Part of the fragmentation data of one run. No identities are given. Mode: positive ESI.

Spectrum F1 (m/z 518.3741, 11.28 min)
peak_list <- data.frame(Mz = c(92.9758, 149.1964, 160.8335, 172.1261, 185.0231, 205.0943, 281.7101, 345.9544, 361.1894, 370.9460, 379.2219, 417.2531, 473.3125, 518.3702),
  intensity = c(2.8, 2.7, 2.8, 2.7, 2.6, 2.6, 2.7, 2.6, 13.2, 2.5, 4.0, 7.9, 3.1, 100.0))

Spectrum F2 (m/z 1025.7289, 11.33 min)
peak_list <- data.frame(Mz = c(69.0093, 103.8793, 249.9778, 313.2359, 369.1949, 425.8724, 465.2513, 510.9282, 519.8419, 647.1648, 683.3915, 878.1254, 879.2970, 1025.7269),
  intensity = c(1.0, 1.2, 1.1, 1.2, 1.2, 1.2, 1.0, 1.0, 1.2, 1.0, 1.1, 1.1, 1.2, 100.0))

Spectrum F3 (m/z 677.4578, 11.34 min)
peak_list <- data.frame(Mz = c(109.1001, 195.0985, 211.0931, 227.1273, 249.1078, 421.2177, 467.3703, 483.3620, 489.3531, 490.3578, 505.3479, 506.3466, 557.4030, 677.4490),
  intensity = c(4.2, 23.3, 21.6, 11.1, 4.3, 40.3, 10.4, 4.6, 43.8, 6.8, 41.1, 4.9, 6.6, 100.0))

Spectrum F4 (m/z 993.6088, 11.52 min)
peak_list <- data.frame(Mz = c(52.9529, 147.0645, 201.1120, 313.2365, 481.2755, 482.2764, 535.3214, 681.3765, 682.3776, 735.4210, 736.4210, 881.4756, 971.0907, 993.6072),
  intensity = c(1.8, 1.9, 4.2, 11.0, 17.1, 3.8, 16.9, 11.3, 1.9, 4.4, 3.3, 3.8, 2.0, 100.0))

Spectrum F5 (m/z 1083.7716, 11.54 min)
peak_list <- data.frame(Mz = c(62.8844, 84.0935, 166.0683, 184.9373, 343.8917, 354.0215, 358.6967, 478.8264, 572.7809, 583.3541, 593.4431, 836.0345, 910.2654, 1083.7710),
  intensity = c(3.1, 3.3, 3.7, 3.0, 3.5, 3.2, 4.1, 3.5, 2.9, 3.4, 3.4, 3.1, 3.2, 100.0))

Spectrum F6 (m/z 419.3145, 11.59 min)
peak_list <- data.frame(Mz = c(57.0678, 57.0706, 71.0859, 85.1006, 109.1011, 149.0226, 167.0337, 183.9931, 187.1617, 212.2249, 322.2573, 371.3130, 385.9793, 419.3158),
  intensity = c(4.0, 6.6, 30.7, 28.8, 3.3, 100.0, 3.7, 3.3, 3.4, 3.4, 3.3, 3.4, 3.7, 9.6))

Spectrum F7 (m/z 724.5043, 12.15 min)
peak_list <- data.frame(Mz = c(76.9921, 106.1241, 423.9906, 439.2003, 455.1946, 495.2643, 511.2588, 529.2667, 549.3093, 551.3278, 567.3211, 585.3275, 623.3842, 679.4305),
  intensity = c(3.5, 3.5, 3.6, 13.0, 4.8, 36.8, 99.0, 6.3, 6.1, 19.5, 100.0, 6.2, 40.5, 5.2))

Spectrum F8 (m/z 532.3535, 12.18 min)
peak_list <- data.frame(Mz = c(319.1085, 375.1706, 393.1807, 431.2324, 487.2966),
  intensity = c(6.9, 100.0, 2.9, 51.1, 12.0))

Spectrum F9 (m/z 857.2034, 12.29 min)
peak_list <- data.frame(Mz = c(67.0074, 68.0567, 75.8887, 208.0985, 274.3218, 400.4257, 461.8800, 489.8210, 559.1401, 680.4395, 684.4948, 703.9073, 847.1013, 857.2036),
  intensity = c(2.4, 2.6, 2.5, 2.7, 2.6, 3.0, 2.6, 2.9, 2.5, 2.7, 2.4, 2.9, 2.6, 100.0))

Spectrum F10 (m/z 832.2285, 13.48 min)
peak_list <- data.frame(Mz = c(91.0566, 149.0438, 167.0547, 221.0831, 225.0423, 239.0940, 285.0077, 299.0606, 344.9744, 355.0685, 359.0270, 373.0779, 415.0339, 418.9916),
  intensity = c(17.2, 12.6, 45.7, 11.2, 23.9, 81.4, 27.3, 100.0, 15.9, 99.2, 50.1, 21.3, 13.5, 11.7))

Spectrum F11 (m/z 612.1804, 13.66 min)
peak_list <- data.frame(Mz = c(91.0568, 167.0547, 239.0940, 240.0950, 241.0910, 285.0083, 299.0604, 300.0609, 301.0582, 355.0683, 356.0690, 357.0664, 375.0767, 420.9918),
  intensity = c(43.7, 28.0, 53.5, 17.6, 26.4, 21.1, 39.6, 16.7, 33.1, 58.5, 37.5, 100.0, 17.6, 20.6))

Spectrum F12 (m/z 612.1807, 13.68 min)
peak_list <- data.frame(Mz = c(91.0569, 167.0549, 239.0941, 240.0948, 241.0909, 285.0080, 299.0606, 300.0610, 301.0583, 355.0685, 356.0691, 357.0665, 375.0770, 420.9924),
  intensity = c(40.5, 30.2, 54.5, 18.6, 26.0, 19.8, 36.7, 16.5, 32.0, 52.3, 36.9, 100.0, 17.5, 17.4))

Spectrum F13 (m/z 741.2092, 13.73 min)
peak_list <- data.frame(Mz = c(63.0270, 247.0338, 290.2698, 468.9795, 473.0873, 476.9691, 491.1565, 535.0418, 540.7567, 583.4632, 640.6639, 685.1472, 703.8636, 741.2083),
  intensity = c(5.1, 7.1, 4.7, 4.8, 50.6, 4.9, 4.6, 17.5, 4.8, 4.7, 4.9, 21.5, 4.7, 100.0))

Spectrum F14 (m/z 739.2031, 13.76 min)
peak_list <- data.frame(Mz = c(71.0419, 81.0924, 104.0655, 120.9985, 144.9136, 168.9680, 191.0949, 291.8964, 329.7879, 461.9980, 471.0883, 533.0394, 683.1475, 739.2101),
  intensity = c(4.9, 5.1, 5.1, 5.1, 5.5, 8.7, 5.5, 6.5, 5.7, 5.3, 57.2, 20.2, 31.1, 100.0))

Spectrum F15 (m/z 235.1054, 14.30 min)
peak_list <- data.frame(Mz = c(111.0531, 113.9633, 131.9743, 151.0385, 175.0746, 175.1111, 179.1064, 189.1270, 193.1212, 211.9273, 217.0851, 217.1214, 217.1574, 235.1050),
  intensity = c(17.4, 2.0, 2.6, 49.4, 2.0, 2.4, 1.9, 2.1, 1.7, 2.3, 2.0, 4.0, 2.0, 100.0))

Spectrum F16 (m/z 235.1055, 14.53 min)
peak_list <- data.frame(Mz = c(111.0531, 131.9740, 151.0385, 161.0957, 175.1111, 175.1475, 179.1065, 189.0907, 189.1272, 193.1220, 217.0856, 217.1206, 217.1578, 235.1064),
  intensity = c(16.8, 1.5, 48.8, 1.7, 2.3, 1.3, 1.5, 1.6, 2.0, 1.3, 1.7, 3.3, 3.2, 100.0))

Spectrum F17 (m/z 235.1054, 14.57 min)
peak_list <- data.frame(Mz = c(111.0531, 133.1000, 151.0384, 161.0941, 175.1106, 179.1052, 189.1257, 189.1620, 207.1365, 211.9258, 217.0835, 217.1203, 217.1573, 235.1061),
  intensity = c(17.0, 1.5, 49.5, 2.1, 2.0, 1.8, 2.1, 1.6, 1.4, 1.7, 1.6, 3.3, 3.4, 100.0))

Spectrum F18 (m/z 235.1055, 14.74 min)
peak_list <- data.frame(Mz = c(111.0531, 151.0384, 161.0952, 175.0745, 175.1111, 175.1475, 179.1059, 189.0905, 189.1265, 193.1215, 217.0851, 217.1217, 217.1576, 235.1050),
  intensity = c(17.3, 48.4, 1.8, 1.4, 2.2, 1.7, 1.5, 2.0, 2.1, 1.5, 1.9, 2.7, 2.9, 100.0))

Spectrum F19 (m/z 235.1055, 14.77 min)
peak_list <- data.frame(Mz = c(111.0531, 151.0385, 175.0745, 175.1112, 175.1473, 179.1059, 189.0901, 189.1263, 207.1370, 211.9269, 217.0855, 217.1222, 217.1578, 235.1057),
  intensity = c(18.4, 47.9, 1.7, 2.3, 1.3, 1.7, 1.4, 1.5, 1.2, 1.3, 1.8, 2.3, 2.3, 100.0))

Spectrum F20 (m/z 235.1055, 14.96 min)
peak_list <- data.frame(Mz = c(111.0532, 119.0848, 151.0385, 161.0949, 175.0742, 175.1106, 175.1472, 189.0890, 189.1260, 193.1206, 217.0844, 217.1222, 217.1585, 235.1064),
  intensity = c(17.5, 1.4, 48.6, 1.4, 1.7, 2.0, 1.7, 1.8, 2.0, 1.5, 1.6, 3.5, 2.5, 100.0))

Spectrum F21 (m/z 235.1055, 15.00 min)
peak_list <- data.frame(Mz = c(111.0531, 151.0385, 159.1154, 161.0952, 175.0740, 175.1101, 175.1469, 179.1053, 189.0893, 189.1257, 217.0841, 217.1220, 217.1582, 235.1063),
  intensity = c(16.6, 50.6, 1.2, 1.4, 1.9, 1.8, 1.6, 1.5, 1.5, 2.0, 1.9, 3.3, 3.2, 100.0))

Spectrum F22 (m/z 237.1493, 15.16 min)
peak_list <- data.frame(Mz = c(125.0594, 149.0962, 163.0749, 163.1109, 173.1317, 177.0544, 177.0905, 177.1276, 191.1064, 191.1432, 213.9230, 219.1009, 219.1380, 219.1741),
  intensity = c(53.2, 78.5, 72.9, 49.2, 61.1, 60.4, 80.7, 70.9, 94.8, 52.3, 85.4, 71.4, 100.0, 53.9))

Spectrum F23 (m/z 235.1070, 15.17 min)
peak_list <- data.frame(Mz = c(111.0533, 147.1160, 151.0386, 175.1119, 175.1478, 179.1064, 189.0912, 189.1273, 189.1636, 199.1480, 217.0850, 217.1218, 217.1588, 235.1065),
  intensity = c(15.7, 2.1, 45.8, 2.3, 2.8, 3.7, 2.6, 2.9, 2.2, 2.2, 2.8, 4.6, 3.4, 100.0))

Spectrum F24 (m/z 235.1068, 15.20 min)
peak_list <- data.frame(Mz = c(111.0531, 151.0386, 161.0955, 175.0742, 175.1109, 189.0904, 189.1264, 193.1217, 207.1005, 217.0488, 217.0854, 217.1212, 217.1582, 235.1050),
  intensity = c(18.9, 45.9, 2.1, 2.7, 3.3, 3.6, 2.7, 2.8, 3.5, 2.4, 2.9, 5.6, 4.5, 100.0))

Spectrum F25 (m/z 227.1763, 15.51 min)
peak_list <- data.frame(Mz = c(100.1116, 117.1381, 199.0738, 209.1642, 227.1748),
  intensity = c(65.6, 1.9, 1.7, 42.7, 100.0))

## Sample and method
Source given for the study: environmental samples
Acquired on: LTQ Orbitrap Elite
Study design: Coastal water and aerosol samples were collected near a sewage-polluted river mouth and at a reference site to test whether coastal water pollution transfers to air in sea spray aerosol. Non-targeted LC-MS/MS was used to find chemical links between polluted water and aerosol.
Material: sea spray aerosol on filter
Study: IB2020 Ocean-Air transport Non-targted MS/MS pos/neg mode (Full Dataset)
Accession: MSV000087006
